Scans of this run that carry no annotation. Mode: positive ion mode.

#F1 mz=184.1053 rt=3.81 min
# Product m/z, height
169.0494, 123
167.0073, 135
141.0339, 123
133.9946, 191
126.9749, 243
123.0829, 105
118.9718, 146
117.9853, 296
116.9780, 999
105.0750, 176
97.9989, 168
93.0782, 109
81.0789, 127
81.0394, 105

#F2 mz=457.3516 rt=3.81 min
# Product m/z, height
457.3470, 999
339.2342, 76
272.1660, 74
235.0037, 85
212.0102, 78
191.0080, 74
190.9644, 145
184.0780, 208
172.9585, 97
171.9863, 76
163.0194, 74
154.9427, 236
136.9337, 93
126.0306, 74

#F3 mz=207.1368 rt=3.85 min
# Product m/z, height
181.9419, 126
173.0560, 118
166.0189, 89
149.0203, 105
138.9885, 93
131.0037, 249
117.0773, 139
113.0440, 89
105.0728, 101
102.9799, 101
95.0981, 160
93.0792, 101
84.9675, 999
74.9365, 148

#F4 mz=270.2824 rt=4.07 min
# Product m/z, height
270.2805, 999
248.1120, 109
228.1245, 88
215.1835, 97
204.9512, 143
172.9622, 113
169.9713, 118
154.9453, 139
148.9972, 176
133.9982, 88
124.8290, 134
118.9260, 92
87.9846, 122
74.9444, 97

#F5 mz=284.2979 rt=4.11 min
# Product m/z, height
284.2991, 999
269.9203, 68
246.9031, 57
242.2489, 74
184.0786, 53
150.9793, 52
149.1329, 52
136.9338, 60
130.1295, 128
118.9703, 52
116.9752, 97
114.0263, 57
88.0853, 128
83.0959, 89

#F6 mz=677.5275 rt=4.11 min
# Product m/z, height
236.2346, 21
211.9689, 21
188.0558, 20
184.0772, 999
143.0170, 22
125.0052, 261
104.1141, 85
95.0936, 30
86.1039, 338

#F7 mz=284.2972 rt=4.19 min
# Product m/z, height
284.2987, 999
205.1456, 83
136.9194, 60
131.0892, 77
109.1127, 79
102.0994, 85
96.0961, 87
95.0938, 282
93.0754, 97
92.9570, 72
91.0622, 68
88.0848, 288
81.0767, 139
79.0595, 99

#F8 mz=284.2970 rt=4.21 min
# Product m/z, height
284.2985, 999
261.9137, 101
235.1097, 119
210.8938, 90
192.8802, 87
154.9434, 101
135.1237, 177
115.9728, 162
109.1036, 81
97.0785, 93
88.0805, 125
83.0958, 136
81.0805, 171
76.9328, 116

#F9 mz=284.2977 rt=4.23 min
# Product m/z, height
284.2976, 999
242.2450, 92
234.9034, 92
232.0829, 113
222.8736, 123
183.0770, 110
175.0000, 106
154.9459, 99
144.0926, 92
102.0972, 226
97.1091, 89
93.0751, 181
83.0921, 205
81.0802, 144

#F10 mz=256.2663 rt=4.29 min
# Product m/z, height
256.2666, 999
238.2559, 64
228.9383, 34
216.9315, 27
210.8963, 42
141.0733, 33
126.1304, 30
118.9315, 25
116.9767, 46
102.9827, 40
98.1044, 50
95.0903, 24
84.0880, 214
83.0947, 56

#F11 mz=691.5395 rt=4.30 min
# Product m/z, height
691.5386, 26
185.0809, 61
184.0775, 999
125.0059, 261
104.1131, 40
86.1035, 312

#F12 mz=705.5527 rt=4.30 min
# Product m/z, height
185.0819, 84
184.0778, 999
125.0059, 246
95.0920, 29
86.1036, 299

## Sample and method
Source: Mus musculus
Mass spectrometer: impact
Extract: organic (dichloromethane:methanol 3:1)
Time: 8 weeks post-infection
Material: ear tissue, lesion-adjacent edge or matched edge
Treatment: uninfected control
Study: Leishmania major ear infection Apr 2017
